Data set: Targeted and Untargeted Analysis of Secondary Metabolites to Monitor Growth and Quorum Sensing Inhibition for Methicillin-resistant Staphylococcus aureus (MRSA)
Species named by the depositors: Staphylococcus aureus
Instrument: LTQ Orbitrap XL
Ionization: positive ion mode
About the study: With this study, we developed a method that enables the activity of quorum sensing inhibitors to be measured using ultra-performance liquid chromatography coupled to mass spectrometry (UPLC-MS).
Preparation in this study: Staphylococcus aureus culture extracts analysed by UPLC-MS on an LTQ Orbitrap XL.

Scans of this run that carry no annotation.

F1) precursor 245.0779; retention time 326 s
- (226.145,100)
- (227.018,73)
- (217.015,64)
- (120.032,62)
- (213.143,39)
- (170.997,38)
- (181.092,18)
- (227.918,13)
- (200.975,10)
- (124.987,9)
- (199.174,9)
- (185.035,9)
- (200.147,7)
- (191.908,6)
- (216.178,6)
- (183.118,4)
- (214.271,4)
- (112.855,4)
- (211.993,4)
- (188.947,4)
- (130.981,4)
- (152.909,4)
- (202.160,3)
- (196.999,3)
- (203.116,3)
- (153.881,3)
- (159.081,3)
- (208.933,3)
- (135.052,3)
- (156.947,3)
- (146.966,3)
- (168.891,3)
- (108.875,2)
- (175.045,2)
- (231.021,2)
- (167.054,2)

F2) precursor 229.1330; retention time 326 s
- (211.052,100)
- (183.059,62)
- (210.179,56)
- (212.121,34)
- (193.049,33)
- (175.068,24)
- (196.981,24)
- (194.162,23)
- (201.098,21)
- (176.055,21)
- (155.048,16)
- (180.963,11)
- (69.922,7)
- (118.035,6)
- (198.959,5)
- (109.005,5)
- (187.002,5)
- (151.961,4)
- (128.826,4)
- (97.975,4)
- (154.022,4)
- (118.880,3)
- (199.971,3)
- (185.076,3)
- (140.830,2)
- (168.974,2)
- (115.989,2)
- (132.959,2)
- (126.914,2)
- (150.951,2)
- (136.942,2)
- (109.972,2)
- (156.978,2)
- (80.988,2)
- (84.005,2)
- (133.905,2)

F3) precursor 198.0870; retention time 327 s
- (169.032,100)
- (179.997,67)
- (170.066,28)
- (151.978,23)
- (179.036,22)
- (181.018,19)
- (140.955,19)
- (165.953,19)
- (71.912,18)
- (110.031,11)
- (123.996,9)
- (70.066,9)
- (156.004,8)
- (153.092,8)
- (164.960,7)
- (151.016,7)
- (160.944,6)
- (134.031,5)
- (123.032,5)
- (154.995,5)
- (142.105,4)
- (163.063,4)
- (127.055,4)
- (167.967,3)
- (85.971,3)
- (96.871,3)
- (137.963,3)
- (128.162,3)
- (97.962,3)
- (83.920,3)
- (137.012,3)
- (107.007,3)
- (94.916,3)
- (124.996,3)
- (176.887,3)
- (138.898,2)

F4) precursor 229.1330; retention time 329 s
- (211.094,100)
- (183.021,78)
- (212.166,40)
- (210.240,38)
- (200.907,30)
- (194.141,27)
- (196.971,26)
- (175.101,26)
- (193.058,24)
- (176.142,19)
- (154.916,19)
- (181.133,12)
- (168.991,5)
- (198.941,5)
- (152.034,5)
- (96.861,4)
- (151.145,4)
- (121.084,4)
- (97.887,4)
- (153.832,3)
- (184.981,3)
- (136.133,3)
- (116.058,3)
- (219.821,3)
- (183.892,3)
- (187.068,3)
- (164.815,2)
- (157.036,2)
- (167.059,2)
- (114.992,2)
- (126.931,2)
- (134.873,2)
- (132.930,2)
- (83.946,2)
- (173.118,2)
- (99.964,2)

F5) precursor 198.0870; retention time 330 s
- (168.970,100)
- (180.000,57)
- (170.038,29)
- (179.024,26)
- (151.939,25)
- (141.076,19)
- (180.965,17)
- (71.945,17)
- (165.922,16)
- (69.908,11)
- (165.016,9)
- (123.993,9)
- (151.023,8)
- (109.945,7)
- (153.041,7)
- (156.069,6)
- (134.034,6)
- (136.983,5)
- (155.082,4)
- (94.954,4)
- (154.116,4)
- (108.996,4)
- (142.086,4)
- (162.951,4)
- (84.025,3)
- (124.995,3)
- (127.010,3)
- (85.891,3)
- (69.060,3)
- (121.123,3)
- (110.911,3)
- (137.959,3)
- (113.005,3)
- (82.963,2)
- (127.979,2)
- (138.947,2)

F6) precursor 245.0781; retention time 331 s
- (226.083,100)
- (217.030,91)
- (227.081,85)
- (119.981,73)
- (212.971,33)
- (170.893,31)
- (199.101,23)
- (181.009,18)
- (228.070,18)
- (185.090,10)
- (191.997,9)
- (198.035,9)
- (131.027,8)
- (200.113,8)
- (208.974,7)
- (231.010,7)
- (188.969,6)
- (203.001,6)
- (201.159,6)
- (183.138,6)
- (215.180,4)
- (134.842,4)
- (153.031,4)
- (229.204,4)
- (197.128,3)
- (97.928,3)
- (186.987,3)
- (154.072,3)
- (174.065,3)
- (125.056,3)
- (114.155,3)
- (214.081,3)
- (171.976,3)
- (146.836,3)
- (188.161,3)
- (204.055,2)

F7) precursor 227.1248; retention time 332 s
- (211.053,100)
- (182.975,99)
- (193.056,51)
- (212.032,43)
- (201.095,34)
- (174.993,33)
- (194.089,28)
- (197.136,24)
- (155.028,23)
- (176.132,23)
- (181.052,16)
- (69.965,9)
- (198.864,7)
- (186.936,6)
- (185.056,5)
- (200.067,5)
- (150.996,5)
- (97.887,5)
- (118.061,4)
- (168.928,4)
- (115.876,4)
- (96.955,4)
- (85.971,3)
- (146.911,3)
- (102.004,3)
- (172.954,3)
- (148.988,3)
- (166.993,3)
- (108.999,3)
- (128.844,3)
- (110.991,3)
- (83.951,3)
- (151.975,3)
- (109.977,2)
- (111.903,2)
- (104.893,2)

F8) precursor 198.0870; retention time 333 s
- (169.043,100)
- (179.982,64)
- (170.084,27)
- (179.076,26)
- (140.955,24)
- (166.034,23)
- (151.959,22)
- (181.087,21)
- (71.949,19)
- (151.152,17)
- (124.052,15)
- (164.906,11)
- (109.968,8)
- (137.944,7)
- (155.006,7)
- (136.948,6)
- (154.034,6)
- (122.968,6)
- (141.988,6)
- (82.947,6)
- (156.065,6)
- (96.994,6)
- (133.964,6)
- (153.004,5)
- (161.106,5)
- (94.978,4)
- (108.927,4)
- (127.973,4)
- (126.905,4)
- (138.922,4)
- (124.968,4)
- (107.053,3)
- (135.020,3)
- (83.884,3)
- (110.869,3)
- (112.932,3)

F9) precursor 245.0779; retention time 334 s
- (226.045,100)
- (227.075,71)
- (217.065,60)
- (119.894,59)
- (213.035,26)
- (171.092,25)
- (198.982,16)
- (180.972,10)
- (228.036,10)
- (200.127,8)
- (216.123,8)
- (203.090,7)
- (184.012,7)
- (185.040,7)
- (201.054,6)
- (214.932,5)
- (112.844,4)
- (187.032,4)
- (198.108,4)
- (182.828,4)
- (202.085,3)
- (191.959,3)
- (212.064,3)
- (231.050,3)
- (125.084,3)
- (169.038,3)
- (189.022,3)
- (153.047,3)
- (85.982,2)
- (209.128,2)
- (97.013,2)
- (132.041,2)
- (83.872,2)
- (173.980,2)
- (99.972,2)
- (186.037,2)

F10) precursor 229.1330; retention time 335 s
- (211.079,100)
- (183.024,83)
- (197.046,39)
- (212.087,39)
- (193.011,32)
- (201.094,31)
- (194.086,25)
- (176.134,21)
- (175.062,20)
- (181.099,20)
- (154.951,17)
- (169.078,7)
- (70.091,6)
- (115.888,6)
- (199.126,6)
- (117.977,5)
- (186.995,5)
- (150.986,4)
- (97.922,4)
- (144.124,4)
- (184.140,3)
- (153.160,3)
- (168.083,3)
- (173.077,3)
- (136.949,3)
- (185.056,3)
- (166.973,2)
- (135.995,2)
- (140.933,2)
- (84.007,2)
- (109.886,2)
- (133.103,2)
- (126.030,2)
- (170.961,2)
- (127.096,2)
- (128.908,2)

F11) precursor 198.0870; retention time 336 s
- (168.987,100)
- (180.036,67)
- (170.145,24)
- (178.935,24)
- (151.996,22)
- (71.908,18)
- (141.179,16)
- (166.010,15)
- (123.936,13)
- (181.152,12)
- (69.883,12)
- (151.047,11)
- (110.044,9)
- (137.011,8)
- (156.030,7)
- (153.038,6)
- (134.077,6)
- (96.992,6)
- (138.040,6)
- (155.085,5)
- (85.946,4)
- (153.988,4)
- (163.090,4)
- (141.964,4)
- (112.950,3)
- (177.075,3)
- (138.930,3)
- (125.028,3)
- (90.995,3)
- (95.872,3)
- (160.983,3)
- (82.926,3)
- (161.977,2)
- (110.980,2)
- (106.969,2)
- (85.114,2)

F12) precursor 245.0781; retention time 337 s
- (226.111,100)
- (227.099,60)
- (119.955,55)
- (217.212,45)
- (171.013,31)
- (213.031,30)
- (181.024,19)
- (228.142,14)
- (185.117,11)
- (199.116,9)
- (191.860,7)
- (201.073,7)
- (200.087,6)
- (230.943,6)
- (182.958,5)
- (209.087,4)
- (112.962,4)
- (198.078,4)
- (215.234,3)
- (128.893,3)
- (211.906,3)
- (189.022,3)
- (203.009,3)
- (202.104,3)
- (155.138,3)
- (173.032,3)
- (197.090,3)
- (125.002,3)
- (130.948,3)
- (84.006,3)
- (158.000,2)
- (172.015,2)
- (132.077,2)
- (184.225,2)
- (188.057,2)
- (157.057,2)

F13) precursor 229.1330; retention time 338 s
- (210.994,100)
- (183.103,63)
- (212.116,36)
- (201.071,26)
- (210.072,24)
- (197.101,21)
- (193.080,20)
- (194.079,18)
- (175.073,17)
- (176.138,17)
- (181.021,16)
- (154.978,15)
- (117.905,7)
- (198.835,6)
- (69.983,5)
- (187.108,5)
- (151.067,5)
- (168.959,5)
- (115.965,4)
- (185.012,4)
- (154.046,4)
- (97.985,3)
- (84.001,3)
- (172.865,3)
- (134.994,3)
- (185.980,2)
- (149.057,2)
- (142.029,2)
- (199.902,2)
- (213.154,2)
- (109.009,2)
- (71.996,2)
- (85.917,2)
- (215.071,2)
- (179.091,2)
- (99.987,2)

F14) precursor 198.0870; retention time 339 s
- (169.000,100)
- (179.999,64)
- (179.143,34)
- (170.047,30)
- (152.066,24)
- (180.966,23)
- (165.990,19)
- (140.944,19)
- (69.911,13)
- (123.958,12)
- (109.959,11)
- (165.006,10)
- (151.044,9)
- (152.978,7)
- (137.014,6)
- (153.984,6)
- (154.954,5)
- (156.042,5)
- (125.003,5)
- (122.993,4)
- (133.979,4)
- (82.913,4)
- (94.980,4)
- (142.074,4)
- (138.057,4)
- (163.106,4)
- (83.867,4)
- (108.999,4)
- (176.910,3)
- (162.020,3)
- (139.074,3)
- (112.911,3)
- (127.010,3)
- (85.962,3)
- (90.982,3)
- (161.096,3)

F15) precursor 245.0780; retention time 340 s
- (226.085,100)
- (226.989,63)
- (119.923,58)
- (217.098,53)
- (212.809,40)
- (171.023,22)
- (198.975,17)
- (228.148,15)
- (181.077,7)
- (216.066,7)
- (184.895,7)
- (200.100,6)
- (201.004,5)
- (215.082,5)
- (203.094,5)
- (191.874,5)
- (197.082,4)
- (189.075,4)
- (198.049,4)
- (208.838,3)
- (97.879,3)
- (186.930,3)
- (229.146,3)
- (132.029,3)
- (230.759,2)
- (182.915,2)
- (229.995,2)
- (160.970,2)
- (133.863,2)
- (130.087,2)
- (195.051,2)
- (167.061,2)
- (135.063,2)
- (124.940,2)
- (184.048,2)
- (130.970,2)

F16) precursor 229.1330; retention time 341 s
- (211.001,100)
- (183.107,86)
- (212.156,40)
- (196.868,35)
- (193.047,30)
- (201.093,29)
- (194.063,23)
- (175.035,23)
- (176.040,19)
- (180.961,17)
- (117.947,10)
- (186.876,9)
- (199.000,8)
- (200.097,7)
- (69.883,7)
- (115.966,6)
- (168.910,5)
- (185.038,5)
- (229.134,4)
- (184.116,4)
- (69.069,4)
- (119.020,4)
- (98.017,3)
- (173.041,3)
- (154.144,3)
- (151.072,3)
- (167.157,3)
- (129.001,3)
- (111.037,3)
- (142.953,3)
- (160.908,2)
- (121.015,2)
- (179.141,2)
- (143.991,2)
- (171.021,2)
- (83.879,2)

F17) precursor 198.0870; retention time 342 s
- (169.026,100)
- (180.028,61)
- (170.044,25)
- (179.041,22)
- (151.971,20)
- (141.081,20)
- (165.971,18)
- (181.056,15)
- (69.901,13)
- (109.994,10)
- (153.018,10)
- (151.018,9)
- (123.939,8)
- (155.968,7)
- (165.050,6)
- (142.076,5)
- (133.989,5)
- (85.871,5)
- (155.049,4)
- (138.016,4)
- (154.016,4)
- (71.051,4)
- (136.995,4)
- (138.948,4)
- (96.945,3)
- (127.956,3)
- (108.979,3)
- (124.891,3)
- (163.085,3)
- (84.057,3)
- (80.877,2)
- (156.878,2)
- (94.970,2)
- (177.183,2)
- (161.167,2)
- (122.973,2)

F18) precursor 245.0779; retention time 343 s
- (226.104,100)
- (217.034,74)
- (119.926,59)
- (227.045,56)
- (213.110,34)
- (170.944,28)
- (181.073,21)
- (199.095,15)
- (201.155,9)
- (228.083,8)
- (184.947,7)
- (212.234,7)
- (200.244,5)
- (191.987,5)
- (183.068,4)
- (189.097,4)
- (208.973,3)
- (230.838,3)
- (215.060,3)
- (153.071,3)
- (134.940,3)
- (197.152,3)
- (186.902,2)
- (157.070,2)
- (159.191,2)
- (210.235,2)
- (125.008,2)
- (155.962,2)
- (114.875,2)
- (112.941,2)
- (131.028,2)
- (86.105,2)
- (203.160,2)
- (173.081,2)
- (180.038,2)
- (131.985,2)

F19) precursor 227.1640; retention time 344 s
- (211.074,100)
- (182.979,76)
- (212.042,30)
- (193.058,25)
- (201.058,22)
- (175.168,21)
- (196.986,20)
- (176.052,16)
- (194.152,15)
- (155.068,13)
- (181.034,12)
- (117.960,7)
- (200.170,6)
- (151.123,6)
- (184.059,4)
- (168.992,4)
- (97.966,4)
- (198.966,3)
- (187.056,3)
- (148.919,3)
- (94.906,3)
- (152.167,3)
- (109.008,3)
- (113.925,3)
- (184.874,3)
- (111.844,2)
- (97.029,2)
- (167.024,2)
- (138.021,2)
- (167.942,2)
- (132.942,2)
- (136.905,2)
- (68.974,2)
- (213.140,2)
- (185.995,2)
- (129.086,2)

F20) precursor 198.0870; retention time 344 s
- (169.117,100)
- (180.066,62)
- (179.090,29)
- (170.008,29)
- (151.954,25)
- (166.056,22)
- (140.953,21)
- (69.900,15)
- (180.999,14)
- (156.021,9)
- (85.916,9)
- (110.036,8)
- (153.001,7)
- (164.843,7)
- (94.998,7)
- (124.050,7)
- (134.070,7)
- (151.128,6)
- (136.938,5)
- (155.123,5)
- (97.088,5)
- (137.952,5)
- (163.053,4)
- (122.905,4)
- (141.986,4)
- (113.016,4)
- (82.914,4)
- (108.974,4)
- (153.874,4)
- (126.885,3)
- (80.993,3)
- (162.154,3)
- (106.904,3)
- (127.984,3)
- (83.995,3)
- (90.860,2)

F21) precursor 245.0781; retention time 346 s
- (226.144,100)
- (119.964,64)
- (227.067,62)
- (217.118,54)
- (213.105,44)
- (170.938,29)
- (201.091,12)
- (199.000,11)
- (227.975,10)
- (181.103,9)
- (185.036,8)
- (199.988,7)
- (192.004,7)
- (212.119,6)
- (198.112,6)
- (189.147,5)
- (209.102,5)
- (184.179,5)
- (230.932,4)
- (183.082,4)
- (203.124,4)
- (97.038,4)
- (215.001,4)
- (128.838,3)
- (172.042,3)
- (124.911,3)
- (160.173,3)
- (131.956,3)
- (156.909,2)
- (207.952,2)
- (147.116,2)
- (194.177,2)
- (209.981,2)
- (190.114,2)
- (152.996,2)
- (197.211,2)

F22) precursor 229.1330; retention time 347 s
- (211.028,100)
- (183.068,70)
- (212.022,42)
- (210.068,39)
- (200.889,36)
- (193.012,34)
- (197.018,25)
- (154.999,19)
- (194.048,18)
- (175.030,16)
- (176.100,14)
- (180.978,10)
- (151.121,8)
- (199.055,6)
- (117.909,5)
- (172.995,4)
- (108.986,3)
- (116.005,3)
- (168.852,3)
- (97.059,3)
- (187.025,3)
- (154.198,2)
- (118.980,2)
- (114.884,2)
- (186.098,2)
- (133.045,2)
- (179.047,2)
- (83.882,2)
- (167.084,2)
- (184.062,2)
- (98.926,2)
- (68.962,2)
- (152.063,2)
- (184.856,2)
- (111.057,1)
- (85.971,1)

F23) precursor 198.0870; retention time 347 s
- (169.031,100)
- (179.997,62)
- (179.190,35)
- (170.071,29)
- (180.965,22)
- (152.040,21)
- (71.941,21)
- (140.990,21)
- (165.942,19)
- (109.940,14)
- (124.102,13)
- (69.956,12)
- (150.970,11)
- (85.901,11)
- (137.018,8)
- (153.140,8)
- (164.988,7)
- (133.945,7)
- (154.045,6)
- (142.103,6)
- (155.945,5)
- (123.004,5)
- (155.116,4)
- (168.196,4)
- (162.986,4)
- (126.982,4)
- (82.906,4)
- (127.956,4)
- (80.947,4)
- (113.897,3)
- (90.875,3)
- (138.016,3)
- (98.911,3)
- (177.134,3)
- (95.031,2)
- (125.103,2)

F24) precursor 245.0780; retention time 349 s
- (226.053,100)
- (227.130,78)
- (217.070,65)
- (119.871,62)
- (213.107,51)
- (171.102,35)
- (181.017,24)
- (184.821,20)
- (199.022,18)
- (228.053,13)
- (200.935,10)
- (198.073,9)
- (216.024,8)
- (200.085,7)
- (214.769,6)
- (211.785,5)
- (203.062,5)
- (192.173,5)
- (183.034,4)
- (112.929,4)
- (174.932,4)
- (169.110,3)
- (202.073,3)
- (208.976,3)
- (135.079,3)
- (229.972,3)
- (208.200,3)
- (129.003,2)
- (106.904,2)
- (110.984,2)
- (142.939,2)
- (97.093,2)
- (182.092,2)
- (98.077,2)
- (150.871,2)
- (173.138,2)

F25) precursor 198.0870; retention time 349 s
- (169.034,100)
- (179.997,58)
- (179.052,24)
- (170.090,24)
- (141.055,22)
- (180.963,21)
- (72.003,18)
- (151.897,17)
- (165.980,17)
- (69.933,13)
- (123.965,11)
- (109.922,10)
- (156.099,9)
- (85.976,8)
- (151.002,7)
- (164.923,6)
- (133.958,6)
- (153.051,5)
- (142.036,4)
- (161.001,4)
- (137.088,4)
- (153.986,4)
- (95.017,4)
- (112.990,4)
- (155.051,4)
- (177.052,4)
- (138.975,3)
- (96.981,3)
- (162.119,3)
- (82.919,3)
- (110.932,3)
- (127.879,3)
- (83.964,3)
- (68.932,3)
- (138.076,3)
- (122.964,3)

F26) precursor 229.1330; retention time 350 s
- (183.070,100)
- (211.079,77)
- (193.064,35)
- (201.061,35)
- (212.113,34)
- (197.125,32)
- (175.088,30)
- (194.089,26)
- (155.062,23)
- (181.021,22)
- (176.015,20)
- (69.963,12)
- (199.085,12)
- (117.918,10)
- (154.119,7)
- (185.054,6)
- (168.910,6)
- (187.015,5)
- (200.088,4)
- (151.048,4)
- (108.963,4)
- (136.891,3)
- (140.958,3)
- (133.138,3)
- (135.035,3)
- (97.959,2)
- (194.940,2)
- (128.979,2)
- (115.930,2)
- (166.981,2)
- (149.068,2)
- (80.962,2)
- (144.141,2)
- (139.018,2)
- (170.127,2)
- (156.970,2)

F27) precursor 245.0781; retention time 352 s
- (226.101,100)
- (217.039,71)
- (119.948,69)
- (227.082,62)
- (212.880,41)
- (170.995,26)
- (199.073,17)
- (181.129,17)
- (202.892,9)
- (184.889,9)
- (216.038,8)
- (215.087,7)
- (228.079,7)
- (198.173,7)
- (187.148,6)
- (201.117,6)
- (183.140,5)
- (191.839,5)
- (200.090,5)
- (99.948,4)
- (112.881,4)
- (85.916,4)
- (125.035,3)
- (209.055,3)
- (162.059,3)
- (153.046,3)
- (231.006,3)
- (236.124,3)
- (186.111,3)
- (132.989,2)
- (169.086,2)
- (141.891,2)
- (167.058,2)
- (129.072,2)
- (133.993,2)
- (148.885,2)

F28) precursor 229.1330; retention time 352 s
- (211.139,100)
- (182.953,64)
- (210.174,36)
- (212.113,31)
- (197.098,27)
- (193.111,27)
- (154.957,23)
- (201.092,23)
- (194.103,20)
- (175.010,19)
- (176.140,15)
- (181.049,13)
- (198.926,6)
- (108.903,5)
- (94.982,4)
- (184.115,4)
- (98.078,4)
- (117.905,4)
- (151.054,4)
- (148.926,3)
- (187.197,3)
- (140.994,3)
- (185.208,2)
- (169.155,2)
- (97.024,2)
- (200.210,2)
- (173.014,2)
- (151.910,2)
- (84.028,2)
- (118.942,2)
- (130.036,2)
- (215.189,2)
- (116.066,2)
- (147.962,2)
- (102.983,2)
- (153.061,2)

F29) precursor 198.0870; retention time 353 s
- (168.981,100)
- (179.965,72)
- (179.010,26)
- (170.150,23)
- (181.056,19)
- (151.975,18)
- (71.894,18)
- (141.082,18)
- (165.941,16)
- (109.952,13)
- (165.169,12)
- (124.049,12)
- (156.009,10)
- (85.938,9)
- (153.085,8)
- (142.101,7)
- (150.993,7)
- (134.073,6)
- (108.960,6)
- (136.973,5)
- (124.912,5)
- (113.067,5)
- (122.865,5)
- (94.948,5)
- (82.887,5)
- (128.112,4)
- (154.973,4)
- (160.969,4)
- (162.947,3)
- (138.007,3)
- (90.942,3)
- (126.918,3)
- (135.037,3)
- (106.922,3)
- (138.910,3)
- (153.941,3)

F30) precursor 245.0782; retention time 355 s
- (226.084,100)
- (217.102,81)
- (227.096,72)
- (119.907,66)
- (213.105,47)
- (171.032,24)
- (180.993,21)
- (199.083,21)
- (227.999,18)
- (216.126,10)
- (185.086,9)
- (212.152,9)
- (201.100,9)
- (191.961,7)
- (231.012,7)
- (183.052,7)
- (214.893,7)
- (112.940,7)
- (197.224,6)
- (157.044,5)
- (153.015,4)
- (206.847,4)
- (203.242,4)
- (198.110,4)
- (86.063,4)
- (144.999,3)
- (159.934,3)
- (174.993,3)
- (159.042,3)
- (155.008,3)
- (139.012,3)
- (131.986,2)
- (188.129,2)
- (156.125,2)
- (174.021,2)
- (178.128,2)

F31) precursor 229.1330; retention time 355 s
- (211.020,100)
- (183.124,64)
- (212.011,35)
- (210.095,34)
- (200.907,31)
- (193.029,27)
- (196.964,26)
- (175.065,22)
- (155.004,20)
- (194.156,20)
- (176.100,13)
- (180.989,11)
- (169.059,8)
- (199.045,5)
- (184.881,5)
- (117.875,5)
- (183.995,4)
- (97.978,3)
- (115.924,3)
- (151.973,3)
- (158.108,3)
- (153.935,3)
- (109.003,3)
- (150.900,3)
- (172.072,3)
- (186.798,3)
- (126.861,3)
- (84.070,2)
- (185.826,2)
- (219.932,2)
- (136.941,2)
- (130.010,2)
- (119.097,2)
- (172.922,2)
- (112.009,2)
- (95.047,2)

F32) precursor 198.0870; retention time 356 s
- (169.005,100)
- (180.011,56)
- (179.060,29)
- (170.033,25)
- (151.985,24)
- (165.935,17)
- (141.039,16)
- (181.035,16)
- (164.870,9)
- (123.991,8)
- (85.945,8)
- (152.999,8)
- (109.914,8)
- (150.980,8)
- (134.079,7)
- (156.070,6)
- (154.142,5)
- (97.011,5)
- (136.971,4)
- (94.893,4)
- (111.071,4)
- (137.975,4)
- (138.891,4)
- (162.150,3)
- (123.017,3)
- (99.924,3)
- (125.024,3)
- (112.910,3)
- (161.138,3)
- (84.916,3)
- (162.971,3)
- (127.031,3)
- (83.948,3)
- (82.896,3)
- (142.055,2)
- (108.880,2)

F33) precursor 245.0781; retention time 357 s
- (227.064,100)
- (226.107,96)
- (217.070,96)
- (119.989,84)
- (212.981,53)
- (171.001,46)
- (199.017,30)
- (181.090,21)
- (200.952,18)
- (183.014,17)
- (216.069,16)
- (228.143,11)
- (185.062,8)
- (209.076,7)
- (112.856,7)
- (131.091,6)
- (197.978,6)
- (133.903,6)
- (231.210,6)
- (208.098,5)
- (215.111,5)
- (188.946,5)
- (202.985,4)
- (129.045,4)
- (154.139,4)
- (191.899,4)
- (132.083,4)
- (185.994,4)
- (140.941,4)
- (184.103,4)
- (173.216,3)
- (207.073,3)
- (144.984,3)
- (194.893,3)
- (187.060,3)
- (229.030,3)

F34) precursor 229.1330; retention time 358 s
- (211.067,100)
- (183.048,91)
- (211.999,40)
- (197.019,37)
- (193.078,32)
- (201.004,29)
- (194.167,27)
- (155.038,23)
- (181.135,20)
- (175.054,18)
- (176.078,13)
- (199.063,9)
- (117.971,9)
- (169.003,8)
- (150.976,7)
- (185.039,6)
- (187.083,5)
- (154.146,5)
- (214.993,4)
- (94.958,4)
- (139.083,4)
- (200.133,3)
- (119.037,3)
- (97.983,3)
- (116.026,3)
- (137.126,2)
- (109.028,2)
- (166.798,2)
- (140.924,2)
- (151.993,2)
- (133.147,2)
- (157.183,2)
- (191.162,2)
- (96.945,2)
- (220.021,2)
- (157.958,2)

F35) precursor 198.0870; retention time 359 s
- (169.042,100)
- (180.035,60)
- (179.108,29)
- (170.144,25)
- (71.949,24)
- (152.008,24)
- (165.993,22)
- (140.961,22)
- (180.982,18)
- (123.995,13)
- (85.919,11)
- (153.071,11)
- (150.999,9)
- (109.981,9)
- (165.010,9)
- (136.881,7)
- (156.008,6)
- (142.079,5)
- (137.915,5)
- (96.974,5)
- (162.985,4)
- (95.070,4)
- (177.130,4)
- (134.013,4)
- (124.997,3)
- (83.963,3)
- (122.920,3)
- (155.009,3)
- (127.974,3)
- (153.916,3)
- (112.923,3)
- (168.026,3)
- (114.040,3)
- (83.033,2)
- (138.906,2)
- (112.051,2)

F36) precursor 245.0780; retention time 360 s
- (226.039,100)
- (227.026,74)
- (217.067,61)
- (120.026,49)
- (170.985,26)
- (213.133,23)
- (181.132,21)
- (185.066,16)
- (199.098,16)
- (200.098,8)
- (202.123,7)
- (228.064,7)
- (203.098,6)
- (192.112,6)
- (201.064,6)
- (230.907,5)
- (198.043,5)
- (124.973,4)
- (98.061,3)
- (112.976,3)
- (187.100,3)
- (229.772,3)
- (184.205,3)
- (189.226,3)
- (168.926,3)
- (197.064,3)
- (185.882,2)
- (158.053,2)
- (130.967,2)
- (181.990,2)
- (160.971,2)
- (111.002,2)
- (179.915,2)
- (183.015,2)
- (143.027,2)
- (146.980,2)

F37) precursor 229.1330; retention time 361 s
- (211.063,100)
- (183.100,93)
- (212.141,36)
- (196.932,36)
- (193.005,30)
- (175.114,24)
- (201.142,23)
- (154.936,21)
- (180.982,19)
- (194.129,19)
- (176.145,16)
- (199.105,14)
- (169.002,8)
- (187.093,8)
- (151.105,6)
- (118.023,6)
- (184.952,6)
- (115.989,5)
- (136.904,4)
- (167.024,4)
- (96.886,4)
- (98.008,3)
- (173.000,3)
- (127.025,3)
- (94.904,3)
- (109.088,3)
- (118.968,3)
- (185.996,3)
- (170.012,2)
- (110.090,2)
- (83.961,2)
- (152.062,2)
- (148.133,2)
- (106.989,2)
- (183.943,2)
- (144.108,2)

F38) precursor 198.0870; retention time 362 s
- (169.004,100)
- (179.990,65)
- (179.163,29)
- (181.074,25)
- (140.972,24)
- (170.049,23)
- (165.910,21)
- (152.012,21)
- (71.908,20)
- (85.990,13)
- (69.959,11)
- (151.131,11)
- (124.156,11)
- (110.007,9)
- (164.949,9)
- (153.038,8)
- (123.072,7)
- (94.939,6)
- (155.044,6)
- (137.112,6)
- (134.008,6)
- (137.999,6)
- (156.045,5)
- (153.988,5)
- (163.117,5)
- (71.034,4)
- (83.898,4)
- (113.878,3)
- (142.051,3)
- (182.174,3)
- (112.991,3)
- (99.920,3)
- (108.969,3)
- (162.032,2)
- (161.121,2)
- (106.007,2)

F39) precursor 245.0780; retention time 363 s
- (226.122,100)
- (227.020,90)
- (217.109,69)
- (119.889,66)
- (213.169,30)
- (171.174,27)
- (181.100,24)
- (199.031,20)
- (184.990,19)
- (191.945,10)
- (228.103,10)
- (198.124,7)
- (201.039,6)
- (214.867,6)
- (125.006,6)
- (128.928,5)
- (203.114,5)
- (168.958,5)
- (189.120,5)
- (184.080,5)
- (183.092,4)
- (201.972,4)
- (209.083,3)
- (160.170,3)
- (162.019,3)
- (157.104,3)
- (138.893,2)
- (126.896,2)
- (210.939,2)
- (85.948,2)
- (206.990,2)
- (106.873,2)
- (154.047,2)
- (144.091,2)
- (146.077,1)
- (153.124,1)

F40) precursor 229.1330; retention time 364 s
- (211.096,100)
- (182.945,85)
- (210.237,52)
- (197.077,39)
- (211.997,39)
- (193.153,34)
- (154.990,27)
- (201.057,24)
- (175.041,18)
- (176.177,15)
- (194.081,14)
- (181.055,13)
- (198.946,11)
- (118.012,7)
- (185.037,6)
- (169.065,6)
- (150.946,5)
- (184.048,5)
- (200.144,5)
- (152.965,5)
- (156.992,4)
- (116.030,4)
- (97.911,3)
- (108.911,3)
- (95.038,3)
- (215.055,3)
- (154.085,3)
- (114.913,2)
- (84.063,2)
- (213.132,2)
- (118.963,2)
- (173.055,2)
- (151.951,2)
- (129.034,2)
- (187.093,2)
- (124.896,2)
